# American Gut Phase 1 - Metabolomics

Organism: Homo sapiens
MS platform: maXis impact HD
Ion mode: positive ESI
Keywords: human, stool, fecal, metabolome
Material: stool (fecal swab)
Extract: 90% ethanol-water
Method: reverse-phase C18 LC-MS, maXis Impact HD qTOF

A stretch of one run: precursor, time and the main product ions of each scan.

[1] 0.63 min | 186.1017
186.099 999
181.942 158
117.982 143
163.941 121
126.955 91
110.953 85
117.966 73
119.950 70
119.976 61
139.066 58

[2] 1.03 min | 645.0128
389.238 999
645.009 954
544.217 749
496.941 681
238.947 636
516.995 613
606.730 613
531.850 568
358.238 545
601.849 500
603.010 477
245.935 454
290.935 454
641.483 454
405.883 431
580.855 386
605.010 386

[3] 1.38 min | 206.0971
188.068 999
146.058 370
144.079 217
189.070 162
160.074 155
143.069 97
206.094 66
142.064 61
184.969 52
132.076 49
118.065 47
179.924 43
135.117 41
159.086 41
153.953 40
130.059 31

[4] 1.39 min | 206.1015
188.070 999
146.056 371
118.064 108
189.074 90
159.094 88
132.078 81
163.939 56
170.056 46
194.967 39
145.068 37
175.074 37
186.950 33
145.085 32
144.079 31
147.061 31
187.955 31

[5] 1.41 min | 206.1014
188.070 999
146.059 303
118.067 140
132.079 82
144.082 62
147.059 62
170.058 57
159.090 52
189.071 41
95.087 39
143.072 37
161.046 32

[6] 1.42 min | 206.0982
188.070 999
146.059 626
118.065 225
159.087 145
189.072 116
144.079 58
142.063 54
161.050 54
143.072 52
170.057 51
130.064 46
147.061 43
117.055 40
143.048 38
149.131 37
140.980 34
119.068 32
168.977 30

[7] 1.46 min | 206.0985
188.069 999
146.059 292
189.072 202
159.091 90
144.080 81
118.064 81
170.058 75
132.079 55
160.092 38
117.064 35
142.067 35
206.098 33

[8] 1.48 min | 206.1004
188.069 999
146.058 361
189.074 189
132.078 99
159.090 66
118.064 63
144.082 56
170.060 49
147.061 39
160.081 38
144.042 36

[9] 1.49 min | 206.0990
188.070 999
146.059 454
189.072 255
118.062 172
144.079 172
147.063 69
132.076 60
117.067 48
159.088 48
189.952 42
170.057 39
98.021 35
179.029 34
188.042 34
130.066 32

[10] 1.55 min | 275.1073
275.109 999
231.085 119
191.942 104
177.950 101
234.954 101
236.102 92
129.099 77
180.920 77
252.939 56

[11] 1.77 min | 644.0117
644.009 999
640.998 210
311.945 82
606.932 77
637.984 70
282.889 65
622.671 65
450.837 63
114.055 61
468.071 56
431.170 49
512.848 49
164.918 47
355.819 47
214.070 44
460.966 44
494.763 44
582.022 44
641.498 44
599.800 42
518.021 40
615.003 40

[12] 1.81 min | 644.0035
644.008 999
547.200 138
546.377 116
642.023 76
579.374 70
482.760 68
393.965 62
641.388 62
373.966 60
557.006 60
589.348 60
316.845 57
602.026 57
640.994 57
399.022 54
365.058 51
641.502 49
558.922 46
577.753 46
289.938 43
294.926 43

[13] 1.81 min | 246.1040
246.106 999
167.066 257
133.001 208
172.114 196
113.064 153
206.138 141
142.066 135
123.025 129
124.086 123
167.102 123
191.179 110

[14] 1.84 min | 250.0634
250.063 999
156.010 284
184.087 116
92.048 76
108.043 43
205.139 39
232.096 38
242.884 32
169.077 30
186.094 29
162.037 28
95.058 27
132.085 26
111.060 20
231.049 18
158.001 15
140.012 13
185.087 13

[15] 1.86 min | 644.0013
340.892 999
640.997 912
439.371 760
156.056 738
290.923 738
441.870 651
568.910 651
532.201 565
212.910 543
369.759 543
263.063 456
445.046 456
602.030 456
512.812 413
545.091 413
414.910 391
462.979 391
405.926 347

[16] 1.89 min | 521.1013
272.049 999
273.047 259
272.011 111
179.083 90
392.439 87
196.999 82
297.814 79
481.977 76
294.027 70
362.950 70
436.994 70
242.877 67
240.063 61
256.981 61
328.034 58
343.068 58
370.950 58
445.868 58
466.043 58
241.087 50
385.071 50
271.107 47
383.240 47
458.960 47

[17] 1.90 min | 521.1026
272.045 999
273.058 205
443.910 124
477.777 114
211.947 104
313.241 104
368.257 98
484.154 98
470.998 94
502.934 91
273.030 87
272.726 81
352.818 77
413.245 77
276.904 71
400.452 67
519.222 67
292.830 64
294.026 64
313.180 64
187.056 54

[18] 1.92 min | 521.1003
272.045 999
273.050 231
275.043 127
505.241 96
115.046 87
239.039 84
361.946 82
164.110 79
270.168 76
455.273 76
390.868 68
464.966 68
275.101 65
421.059 62
359.104 59
241.835 53
264.792 53
377.224 51
249.998 45
250.059 45

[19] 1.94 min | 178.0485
178.050 999
119.048 283
136.037 230
108.042 195
150.051 95
156.034 75
77.009 65
120.052 60
131.995 55
158.969 43

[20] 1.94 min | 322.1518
303.142 999
322.154 246
298.018 172
244.058 92
304.075 76
171.137 70
199.169 66
230.005 58
300.990 56
226.031 54
270.018 54
179.993 50
233.074 48
304.128 48
314.198 46
190.010 42
257.946 40
204.067 38
222.146 34
281.011 32

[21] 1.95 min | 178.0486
178.048 999
108.042 248
136.040 241
150.057 141
119.040 64
152.985 57
80.045 55
80.987 53
154.051 42

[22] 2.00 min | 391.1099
196.059 999
178.049 574
136.037 122
197.064 50
179.050 34

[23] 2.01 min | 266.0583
266.059 999
200.079 456
156.012 324
92.048 144
215.031 127
198.041 121
86.094 90
179.053 82
194.061 59
110.041 56
163.111 56
166.021 56
223.955 53
121.098 51
187.058 51
226.892 45
257.173 45

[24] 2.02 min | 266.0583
266.057 999
156.009 720
200.082 662
108.042 293
93.048 176
92.048 149
110.047 111
109.040 97
111.058 94
213.985 91
198.033 88
205.089 88
249.069 88
264.050 88
151.012 85
207.098 79
229.061 76
201.070 73
258.062 64
221.990 56
120.077 50

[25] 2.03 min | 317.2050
172.132 999
175.096 419
275.111 384
122.100 251
252.014 238
183.119 189
226.044 182
101.056 175
173.137 175
263.144 175
279.033 175
303.138 175
207.810 168
180.064 161
216.128 161
168.065 154
251.037 154
87.045 147
181.071 147
218.042 147
234.007 147
217.093 133
244.045 133
299.141 126
301.807 119

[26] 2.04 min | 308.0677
308.066 999
214.014 244
150.059 137
184.094 74
274.915 71
284.033 66
285.015 66
94.059 61
306.134 59
124.037 51
130.048 46
189.001 46
196.094 46
227.199 46
243.150 46
178.060 45
266.172 45
157.005 43
224.058 43
149.907 41
189.046 40
241.042 40
216.094 36
282.921 35
286.103 35
290.059 35
197.093 31
215.017 31

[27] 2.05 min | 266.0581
266.059 999
156.009 246
200.081 224
110.047 171
92.051 81
108.042 71
183.052 70
173.001 52
120.077 36
150.051 31
93.060 29
182.070 28
219.082 28
157.012 27
111.046 24
212.917 24
195.959 23
243.010 22
250.067 22
117.046 21
189.108 21

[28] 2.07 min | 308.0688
306.158 999
308.070 664
214.018 209
305.155 145
94.054 91
306.123 83
178.055 78
242.092 78
166.043 72
178.031 72
95.059 67
168.066 67
238.873 67
151.056 64
205.104 64
93.043 62
133.044 62
179.063 62
182.077 62
283.869 56
204.098 51
132.041 48
291.168 48

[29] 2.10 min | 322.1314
320.135 999
302.900 124
303.125 79
322.130 65
145.026 62
251.045 62
197.967 60
229.093 60
165.973 57
299.087 52
196.855 47
131.973 42
195.119 42
262.111 42

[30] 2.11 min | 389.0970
389.096 999
309.049 952
291.041 661
263.046 530
207.052 172
371.094 156
179.062 138
372.087 129
327.065 97
373.086 97
236.056 81
235.049 77
310.046 74
219.055 72
351.350 70
328.071 63
247.051 59
349.113 52
376.010 50
245.060 49
310.006 49
311.059 49
369.202 47
232.804 43
239.061 43
341.370 43
387.140 43
208.055 41
